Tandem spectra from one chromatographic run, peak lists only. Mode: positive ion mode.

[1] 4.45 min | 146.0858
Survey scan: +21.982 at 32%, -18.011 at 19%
**++++ (50-100%)** 86.0613
**++ (4-15%)** 43.0177 / 45.0345 / 69.0343 / 87.0445
**+ (0-4%)** 44.0152

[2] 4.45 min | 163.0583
**++++ (50-100%)** 58.9964 / 86.0639
**+++ (15-50%)** 41.0047 / 42.0352 / 43.0177 / 44.0143 / 45.0355 / 46.0570 / 46.9906 / 50.9081 / 57.0545 / 57.9860 / 69.0332 / 76.0208 / 81.9258 / 85.0538 / 87.0484 / 100.0279 / 102.9714 / 104.9618 / 107.0555 / 108.0437

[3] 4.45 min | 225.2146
**++++ (50-100%)** 83.0004 / 101.0114 / 111.0028
**+++ (15-50%)** 96.0828 / 124.0298
**++ (4-15%)** 44.0488 / 67.0520 / 70.0704 / 71.0656 / 80.0327 / 81.9742 / 84.9994 / 96.9360 / 98.9751 / 101.9528 / 105.0381 / 107.0337 / 112.0090 / 113.0077 / 121.9941 / 143.0264 / 207.1579

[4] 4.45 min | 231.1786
**++++ (50-100%)** 98.9765 / 185.1741
**+++ (15-50%)** 56.9643 / 58.0642 / 72.9606 / 83.0042 / 99.9815 / 101.0071 / 111.0073 / 118.0924 / 231.1794
**++ (4-15%)** 56.0484 / 59.0709 / 60.0840 / 71.9594 / 79.9811 / 81.9946 / 83.9776 / 90.0783 / 96.0814 / 101.9528 / 105.9446

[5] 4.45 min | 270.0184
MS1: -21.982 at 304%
**++++ (50-100%)** 81.9996 / 188.0095
**+++ (15-50%)** 56.9664 / 71.9510 / 85.9896 / 94.0043 / 98.9779 / 102.9571 / 112.0105 / 118.9431 / 138.9597 / 142.0046 / 144.0265 / 146.9199 / 156.9749 / 170.0514
**++ (4-15%)** 57.0736 / 72.9631 / 86.9606 / 97.9904 / 99.9731 / 100.9337

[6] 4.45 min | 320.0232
**++++ (50-100%)** 86.0626 / 114.0560
**+++ (15-50%)** 46.9001 / 55.9716 / 56.9632 / 62.9364 / 70.0645 / 72.0846 / 73.0399 / 74.9159 / 91.9446 / 98.9765 / 102.9600 / 103.9291 / 120.0923 / 127.0974 / 132.1033 / 137.9790 / 141.9259 / 144.0180 / 188.0114 / 214.9589

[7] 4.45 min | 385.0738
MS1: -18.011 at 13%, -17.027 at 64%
**++++ (50-100%)** 195.9676 / 213.0592 / 214.9630 / 239.9602 / 286.0315 / 295.2121
**+++ (15-50%)** 47.0359 / 70.0657 / 70.9981 / 72.0810 / 82.0926 / 127.0895 / 128.1469 / 138.9663 / 150.0675 / 197.0906 / 198.9773 / 217.9404 / 240.9889 / 246.0218 / 253.9699 / 274.0079

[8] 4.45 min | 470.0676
**++++ (50-100%)** 328.0480 / 410.0520
**+++ (15-50%)** 46.0474 / 132.1049 / 143.0953 / 150.9209 / 214.9651 / 225.0199 / 252.0653 / 252.8983 / 253.9744 / 261.9420 / 296.9581 / 303.9959 / 312.0638 / 323.9652 / 339.0898 / 341.1114 / 345.1987 / 346.0609 / 368.9880 / 408.3974

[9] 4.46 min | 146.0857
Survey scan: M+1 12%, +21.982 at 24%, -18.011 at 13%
**++++ (50-100%)** 86.0626
**++ (4-15%)** 45.0345 / 69.0332 / 87.0471

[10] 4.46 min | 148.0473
**++++ (50-100%)** 74.0063
**+++ (15-50%)** 86.0600
**++ (4-15%)** 45.0327 / 46.9964 / 56.0526 / 58.0685 / 88.0254 / 101.9997 / 110.1442
**+ (0-4%)** 57.0587 / 60.0851 / 69.0378 / 70.0057 / 79.0787 / 84.0472 / 85.0850 / 106.0589 / 120.0030

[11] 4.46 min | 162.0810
**++++ (50-100%)** 56.0505 / 84.0446
**++ (4-15%)** 41.0398 / 116.0745

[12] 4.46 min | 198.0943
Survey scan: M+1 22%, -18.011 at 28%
**++++ (50-100%)** 98.9765
**+++ (15-50%)** 96.0580 / 138.0699
**++ (4-15%)** 54.9855

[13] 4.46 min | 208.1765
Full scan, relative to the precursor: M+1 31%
**++++ (50-100%)** 98.9765 / 208.1746
**+++ (15-50%)** 71.9534 / 81.0467 / 84.0008 / 84.9968 / 96.0607 / 113.0077 / 138.0699 / 192.1461 / 193.1487
**++ (4-15%)** 42.0006 / 56.9685 / 59.0514 / 69.0507 / 74.9317 / 82.0124 / 97.0716 / 101.0523 / 103.0099 / 105.8997 / 106.9698

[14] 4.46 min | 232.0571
**++++ (50-100%)** 85.0305
**++ (4-15%)** 57.0354 / 60.0807 / 83.0030 / 101.0114 / 111.0013 / 112.0283 / 113.0092 / 126.0444 / 138.0418 / 144.1091 / 186.1679 / 208.1806
**+ (0-4%)** 56.0526 / 58.0695 / 71.0490 / 94.0520 / 98.9779 / 123.0831 / 124.1128 / 127.0246 / 139.0227

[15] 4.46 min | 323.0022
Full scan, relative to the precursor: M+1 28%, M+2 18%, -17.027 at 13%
**++++ (50-100%)** 240.9998
**+++ (15-50%)** 98.9779
**++ (4-15%)** 85.0305 / 198.9912 / 222.9860 / 259.0138

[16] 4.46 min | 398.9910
**++++ (50-100%)** 256.9732 / 286.0363
**+++ (15-50%)** 136.0675 / 250.1056
**++ (4-15%)** 70.0692 / 152.1510 / 154.0063 / 165.2097 / 168.0579 / 177.0008 / 180.9869 / 196.9466 / 201.1759 / 207.1073 / 209.0921 / 214.9569 / 233.0572 / 295.0551 / 304.0498 / 341.0880 / 358.0585 / 370.2201

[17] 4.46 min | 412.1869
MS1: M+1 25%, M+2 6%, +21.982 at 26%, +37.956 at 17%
**++++ (50-100%)** 286.0410
**+++ (15-50%)** 60.0437 / 136.0773 / 182.0870 / 213.0921 / 269.1259 / 334.1521
**++ (4-15%)** 42.9578 / 119.0520 / 165.0598 / 169.0651 / 223.1224 / 251.1068 / 268.0296 / 270.0189 / 293.1271 / 304.0326 / 330.0492 / 330.1590 / 333.7309 / 350.1461 / 376.1739

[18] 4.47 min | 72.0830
**++++ (50-100%)** 56.0494
**+++ (15-50%)** 44.9214 / 45.9578 / 48.9558 / 52.0738 / 53.0745 / 54.9688 / 55.1148 / 55.7227 / 56.2927 / 56.4668 / 57.0661 / 57.2670 / 57.4596 / 58.4170 / 59.0871 / 59.2265 / 60.6069 / 61.4016 / 63.4547 / 63.6407 / 64.6221

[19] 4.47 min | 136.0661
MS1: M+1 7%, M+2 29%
**++++ (50-100%)** 119.0381
**+++ (15-50%)** 67.0301 / 136.0674
**++ (4-15%)** 65.0136 / 77.0424 / 91.0533 / 92.0268 / 94.0411 / 109.0114

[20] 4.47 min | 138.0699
**++++ (50-100%)** 92.0524 / 94.0684 / 119.0381
**+++ (15-50%)** 42.0352 / 42.9237 / 45.0345 / 48.9627 / 51.0204 / 53.0407 / 64.0753 / 65.0419 / 66.0363 / 67.0543 / 67.8924 / 68.0256 / 77.0387 / 78.0337 / 80.0490 / 84.9748 / 93.0651 / 95.0482 / 96.0580

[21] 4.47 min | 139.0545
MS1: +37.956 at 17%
**++++ (50-100%)** 66.0340 / 93.0462 / 121.0444
**+++ (15-50%)** 56.9664
**++ (4-15%)** 41.0389 / 68.0523 / 95.0619 / 97.0398 / 122.1028 / 139.0574

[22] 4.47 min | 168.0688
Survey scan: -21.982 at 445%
**++++ (50-100%)** 103.0598 / 120.0815 / 122.0919
**+++ (15-50%)** 45.0383 / 56.9664 / 67.0566 / 77.0400 / 77.9369 / 79.0437 / 81.0429 / 84.9968 / 85.9740 / 91.0573 / 93.0489 / 94.0738 / 95.0537 / 104.0652 / 105.0640 / 106.0705 / 113.0032 / 121.0877 / 150.0589

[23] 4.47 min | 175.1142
**++++ (50-100%)** 72.0822
**+++ (15-50%)** 55.0564 / 70.0669
**+ (0-4%)** 57.0576 / 60.0557

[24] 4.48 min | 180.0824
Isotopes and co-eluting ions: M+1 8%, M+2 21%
**++++ (50-100%)** 45.0355 / 56.9653 / 96.0593
**+++ (15-50%)** 55.0522 / 57.0683 / 72.0846 / 89.0608 / 110.0734 / 138.0682
**++ (4-15%)** 42.0562 / 42.9771 / 46.9290 / 47.0484 / 61.0026 / 70.0704 / 80.0502 / 98.0182 / 110.9584 / 115.8913 / 120.0846 / 137.1088 / 173.0222

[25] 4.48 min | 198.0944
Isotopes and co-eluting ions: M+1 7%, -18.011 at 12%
**++++ (50-100%)** 96.0580 / 138.0698
**+++ (15-50%)** 98.9765
**++ (4-15%)** 110.0734
**+ (0-4%)** 69.0460 / 120.0584 / 156.0834

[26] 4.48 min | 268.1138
**++++ (50-100%)** 96.0580 / 136.0658 / 138.0682
**+++ (15-50%)** 98.9779
**++ (4-15%)** 69.0483 / 97.9946 / 110.0764 / 124.0110 / 141.9862 / 156.0781 / 186.0164 / 196.9702 / 223.9860

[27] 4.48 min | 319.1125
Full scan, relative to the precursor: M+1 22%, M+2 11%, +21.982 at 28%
**++++ (50-100%)** 188.0094
**+++ (15-50%)** 56.9685 / 60.9203 / 71.9534 / 76.9919 / 81.0948 / 81.9984 / 98.9751 / 102.1360 / 102.9585 / 103.9320 / 109.9909 / 112.0105 / 119.9137 / 132.1178 / 136.0691 / 142.0079 / 144.0197 / 146.9267 / 170.0514 / 184.9484 / 214.9630

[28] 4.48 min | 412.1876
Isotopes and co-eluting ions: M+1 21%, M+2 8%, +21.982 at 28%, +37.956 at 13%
**++++ (50-100%)** 286.0386
**+++ (15-50%)** 182.0851 / 371.0614
**++ (4-15%)** 60.0459 / 74.0668 / 126.0586 / 136.0789 / 145.0520 / 165.0652 / 167.0809 / 169.0650 / 172.9445 / 183.0592 / 184.9427 / 187.9998 / 213.0900 / 221.9944 / 223.1203 / 268.0180 / 269.1258 / 330.0645 / 334.1725

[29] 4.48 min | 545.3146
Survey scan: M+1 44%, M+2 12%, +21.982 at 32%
**++++ (50-100%)** 240.1060 / 258.1166 / 329.1995 / 357.1814
**+++ (15-50%)** 216.1432 / 223.1077 / 244.1407 / 286.0267 / 399.6573 / 428.2466 / 503.9928
**++ (4-15%)** 72.0834 / 114.0919 / 121.0460 / 121.9041 / 127.0467 / 132.0565 / 189.1346 / 228.7774 / 269.1258 / 278.0120 / 301.8238

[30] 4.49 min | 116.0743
**++++ (50-100%)** 70.0679
**+++ (15-50%)** 41.0397 / 43.0591 / 44.0524 / 55.0699 / 56.0525 / 57.0268 / 58.9304 / 60.9476 / 61.9667 / 68.0418 / 69.0482 / 70.9506 / 72.0618 / 72.9125 / 74.9315 / 78.0000 / 78.9462 / 80.8885 / 81.9104 / 82.9427 / 87.8684

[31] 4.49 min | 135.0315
**++++ (50-100%)** 44.0515 / 46.0750
**+++ (15-50%)** 43.0536 / 45.0571 / 89.1217
**++ (4-15%)** 40.0314 / 41.0379 / 42.0370 / 45.9415 / 49.9519 / 51.0645 / 52.9281 / 53.0416 / 54.9740 / 57.0671 / 58.0384 / 62.0585 / 63.0110 / 67.0312 / 70.0750 / 72.0916 / 73.0266

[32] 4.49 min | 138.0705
**++++ (50-100%)** 69.0494 / 92.0523 / 94.0682 / 96.0606
**+++ (15-50%)** 40.0020 / 41.0118 / 42.0361 / 43.0305 / 44.0496 / 45.0382 / 53.0406 / 65.0429 / 67.0588 / 78.0360 / 79.0236 / 89.1151 / 93.0582 / 95.0673 / 108.0625 / 110.9804 / 125.8912 / 127.1178

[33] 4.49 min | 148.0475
**++++ (50-100%)** 74.0074
**+++ (15-50%)** 46.9963 / 56.0514 / 60.0839 / 70.0315 / 88.0226 / 102.0023
**++ (4-15%)** 41.0352 / 42.0361 / 43.0213 / 43.9937 / 44.9798 / 57.9602 / 58.0716 / 60.9059 / 78.0348 / 84.0483 / 86.0976 / 89.0461 / 104.0952 / 120.0690 / 144.9502

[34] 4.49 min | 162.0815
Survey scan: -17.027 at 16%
**++++ (50-100%)** 84.0457
**+++ (15-50%)** 56.0493
**++ (4-15%)** 41.0406
**+ (0-4%)** 116.0743

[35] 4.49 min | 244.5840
**++++ (50-100%)** 67.9815 / 102.9698
**+++ (15-50%)** 56.9652 / 83.0015 / 101.0140 / 112.9239 / 113.0494 / 114.0377 / 142.0379 / 159.0166 / 186.0276 / 190.0263
**++ (4-15%)** 56.0504 / 65.0146 / 80.0539 / 81.9982 / 84.0496 / 84.9410 / 97.9958 / 99.0308 / 101.9782 / 107.0902

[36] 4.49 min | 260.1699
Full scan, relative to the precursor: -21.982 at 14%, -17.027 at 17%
**++++ (50-100%)** 98.9791
**++ (4-15%)** 84.0457 / 86.0976 / 130.0548

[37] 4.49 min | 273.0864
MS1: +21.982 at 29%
**++++ (50-100%)** 98.9777
**+++ (15-50%)** 97.9972 / 141.9826 / 158.0911 / 178.0435
**++ (4-15%)** 56.0525 / 84.0445 / 86.0976 / 100.9702 / 106.9638 / 117.8449 / 118.9306 / 130.0645 / 131.0536 / 143.9689 / 148.8645 / 152.0536 / 153.9205 / 155.0297 / 155.9796 / 156.9411 / 170.0566

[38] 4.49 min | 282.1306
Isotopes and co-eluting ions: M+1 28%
**++++ (50-100%)** 98.9763 / 150.0810
**++ (4-15%)** 240.9971
**+ (0-4%)** 74.9790 / 124.0171 / 161.8648 / 170.0676 / 199.9873 / 223.9835

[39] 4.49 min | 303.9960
**++++ (50-100%)** 69.0751 / 70.0656 / 98.9791 / 130.9394 / 150.0810 / 154.9422 / 172.9480 / 173.0866 / 182.9582 / 193.9735 / 202.9475
**+++ (15-50%)** 84.9565 / 86.1003 / 90.0889 / 105.0350 / 110.0747 / 111.1137 / 117.9762 / 121.1030 / 125.9243 / 127.9479 / 128.0480

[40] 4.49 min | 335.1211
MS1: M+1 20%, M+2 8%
**++++ (50-100%)** 335.1233
**+++ (15-50%)** 160.0497 / 176.0725 / 204.0421 / 289.1077
**++ (4-15%)** 56.9663 / 67.9803 / 81.0440 / 91.0572 / 98.9777 / 100.0417 / 128.0576 / 147.0235 / 148.0785 / 159.1017 / 170.0548 / 173.0570 / 174.0735 / 186.0276 / 190.0592 / 200.0509 / 243.1049

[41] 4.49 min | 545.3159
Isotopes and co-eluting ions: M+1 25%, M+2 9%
**++++ (50-100%)** 258.1184 / 289.1077 / 329.1989 / 335.1233 / 357.1941
**+++ (15-50%)** 72.0821 / 97.0701 / 136.0098 / 170.0255 / 173.0589 / 176.0389 / 180.1386 / 185.0380 / 189.1304 / 191.0137 / 204.0502 / 216.1408 / 240.1078 / 244.1381 / 311.1800 / 339.1772 / 428.2372

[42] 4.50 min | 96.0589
**++++ (50-100%)** 42.0379 / 42.9632 / 44.0328 / 46.0044 / 49.0315 / 49.9340 / 52.0008 / 52.9741 / 53.9101 / 54.0742 / 55.0803 / 58.9984 / 59.9630 / 61.9435 / 66.0202 / 67.0335 / 72.0463 / 73.0266 / 73.9506 / 74.9608 / 78.0385 / 78.8925

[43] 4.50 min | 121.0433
**++++ (50-100%)** 78.0435 / 104.0593
**+++ (15-50%)** 59.0697 / 77.0398 / 92.0617
**++ (4-15%)** 41.0406 / 43.0554 / 44.0496 / 45.0335 / 46.0330 / 47.0695 / 47.9656 / 51.0244 / 51.9035 / 54.0319 / 58.0641 / 65.0429 / 78.9849 / 94.0641 / 103.0539 / 108.9936 / 115.0696

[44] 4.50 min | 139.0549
**++++ (50-100%)** 56.9663 / 93.0474
**+++ (15-50%)** 66.0350 / 95.0632 / 121.0412
**++ (4-15%)** 41.0325 / 50.0155 / 53.0028 / 67.0404 / 68.0510 / 69.0459 / 70.0644 / 81.0503 / 94.0437 / 97.0479 / 101.1327 / 111.0722 / 122.1026 / 123.8340 / 139.0556
**+ (0-4%)** 42.0370 / 42.9531

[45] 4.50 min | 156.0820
**++++ (50-100%)** 83.0630
**+++ (15-50%)** 66.0327 / 72.9377 / 82.0542 / 91.0572 / 93.0501 / 95.0632 / 110.0718 / 114.9460 / 118.0678 / 119.0747
**++ (4-15%)** 51.8985 / 55.9315 / 56.0514 / 56.9695 / 60.0578 / 67.9838 / 69.0435 / 70.9625 / 72.0844 / 81.0503 / 87.9396

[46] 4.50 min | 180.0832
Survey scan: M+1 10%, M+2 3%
**++++ (50-100%)** 56.9674 / 96.0592
**+++ (15-50%)** 45.0345 / 110.0791 / 138.0713
**++ (4-15%)** 51.0364 / 68.0510 / 69.0365 / 80.0954 / 81.9588 / 91.0022 / 94.0682 / 118.9812 / 122.0638 / 125.8612 / 127.9463 / 128.8364 / 129.1413 / 131.0552 / 134.0046 / 134.8519 / 137.1069

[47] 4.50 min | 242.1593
**++++ (50-100%)** 98.9763
**+++ (15-50%)** 99.9799
**++ (4-15%)** 54.9896 / 56.9663 / 71.9545 / 83.0003 / 141.0430

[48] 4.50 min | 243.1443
**++++ (50-100%)** 98.9777
**+++ (15-50%)** 99.9827 / 100.9731 / 102.9655
**++ (4-15%)** 54.9719 / 67.9827 / 82.9990 / 84.0496 / 86.1016 / 93.9933 / 98.0445 / 104.1124 / 105.9328 / 112.0162 / 142.9454 / 144.9739 / 145.8739 / 158.0099 / 180.1066 / 181.0754 / 226.0770 / 232.8487

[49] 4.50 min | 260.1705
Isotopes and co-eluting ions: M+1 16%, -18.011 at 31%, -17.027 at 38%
**++++ (50-100%)** 98.9791
**+++ (15-50%)** 84.0457 / 86.1016
**++ (4-15%)** 83.0630 / 130.0532

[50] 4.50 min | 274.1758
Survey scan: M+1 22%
**++++ (50-100%)** 71.0513 / 98.9763 / 214.1022
**+++ (15-50%)** 83.0003 / 85.0291 / 86.0963 / 100.0249
**++ (4-15%)** 43.0572 / 44.0496 / 60.0795 / 67.0542 / 81.0415 / 84.0509 / 88.0780 / 124.0562 / 144.1038 / 153.0848 / 154.0409 / 162.0705 / 168.0885 / 181.0187 / 183.9823

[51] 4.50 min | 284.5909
**++++ (50-100%)** 86.0963 / 98.9833 / 112.9343 / 152.0554 / 153.0656 / 199.9853
**+++ (15-50%)** 56.9642 / 133.9591 / 136.0607 / 156.0849 / 168.0594 / 168.9862 / 181.0054 / 214.0919 / 219.0202 / 220.0676 / 221.9438 / 222.8764 / 225.2789 / 229.7985 / 232.0901 / 240.9731

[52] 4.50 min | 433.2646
**++++ (50-100%)** 84.0831 / 86.1042 / 129.1078 / 146.0674 / 147.1173 / 174.0661 / 244.0349 / 260.2090 / 286.0477 / 320.0154 / 332.0508 / 433.2657
**+++ (15-50%)** 78.8900 / 93.1179 / 101.1101 / 130.0933 / 158.9582 / 163.9276 / 197.1297 / 223.0548 / 226.8934 / 242.1920

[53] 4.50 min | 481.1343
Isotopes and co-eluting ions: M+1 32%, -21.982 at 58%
**++++ (50-100%)** 399.1287 / 481.1371
**+++ (15-50%)** 152.0571 / 252.0559 / 256.9772 / 323.1354 / 338.9831 / 398.9883 / 433.2657
**++ (4-15%)** 65.0384 / 79.1136 / 95.9724 / 105.0480 / 144.0802 / 145.9621 / 147.1156 / 242.8661 / 244.0173 / 268.0245 / 270.1823 / 286.0334 / 307.1251

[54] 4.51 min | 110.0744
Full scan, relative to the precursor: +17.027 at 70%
**++++ (50-100%)** 42.0534 / 43.0130 / 44.9882 / 52.9128 / 55.0031 / 55.9767 / 58.0748 / 61.9423 / 62.9006 / 63.9706 / 64.8832 / 67.0059 / 70.0138 / 72.9689 / 73.0758 / 74.0775 / 75.0411 / 80.0941 / 80.8986 / 81.9944 / 84.0058 / 86.0442

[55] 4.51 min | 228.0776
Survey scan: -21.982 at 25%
**++++ (50-100%)** 228.0739
**+++ (15-50%)** 182.0734 / 183.0817
**++ (4-15%)** 56.9716 / 70.0691 / 71.0525 / 76.0439 / 82.9605 / 84.9980 / 97.0271 / 98.0640 / 98.9791 / 103.9876 / 105.9690 / 113.9882 / 117.9960 / 127.0465 / 154.0722 / 165.0667 / 184.0528 / 186.0238 / 213.0486

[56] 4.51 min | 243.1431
**++++ (50-100%)** 98.9777 / 100.9744
**+++ (15-50%)** 84.0470 / 97.9930 / 99.9813 / 102.9726 / 228.0803
**++ (4-15%)** 65.9665 / 71.9556 / 82.0682 / 83.0002 / 86.1002 / 104.1124 / 110.9878 / 122.0482 / 124.0264 / 126.0394 / 138.1010 / 141.9842 / 147.0167 / 150.9275 / 160.0550

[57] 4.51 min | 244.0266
**++++ (50-100%)** 83.0002 / 101.0083
**+++ (15-50%)** 98.9791 / 101.9540 / 111.0085 / 112.0534 / 112.9283 / 119.0241 / 124.0280 / 140.9262 / 143.0244 / 182.9676 / 226.0706
**++ (4-15%)** 41.0379 / 80.9213 / 81.0693 / 85.8696 / 95.0864 / 99.9827 / 103.0040 / 113.9702 / 114.9415

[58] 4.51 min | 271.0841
**++++ (50-100%)** 98.9763
**+++ (15-50%)** 170.0566
**++ (4-15%)** 56.9652 / 72.9617 / 84.9604 / 124.0483 / 153.0273 / 230.0798
**+ (0-4%)** 71.9520 / 140.0433 / 152.0415 / 171.0330 / 188.0688

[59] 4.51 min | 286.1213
**++++ (50-100%)** 98.9791 / 147.0116 / 154.9369 / 172.9479 / 204.0441
**+++ (15-50%)** 67.9826 / 70.0691 / 112.9268 / 116.0728 / 138.0712 / 146.0266 / 150.0827 / 154.0757 / 156.9534 / 170.0584 / 171.0422 / 174.0271 / 176.0445 / 183.0038 / 184.9576 / 200.9862 / 223.0863

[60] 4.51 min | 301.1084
**++++ (50-100%)** 123.0548 / 170.0511
**+++ (15-50%)** 56.9673 / 98.9791 / 124.0468 / 130.9394 / 153.0308 / 188.0727 / 199.9793 / 240.9905 / 284.1326
**++ (4-15%)** 67.9838 / 69.0715 / 70.0679 / 71.0074 / 83.9787 / 124.9955 / 126.0615 / 129.0056 / 133.0724 / 136.9522 / 138.9545

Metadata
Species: Homo sapiens
MS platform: ABI Sciex 6600 TripleTOF
Strain: MCF-7
Material: breast cancer cells
Genotype: wild type
Sample: chromatography: Reversed phase; ACQUITY UPLC BEH Amide (100 x 2.1mm,1.7um)
Study: Untargeted metabolomic profile in control and YEATS4 knockdown MCF-7 cells
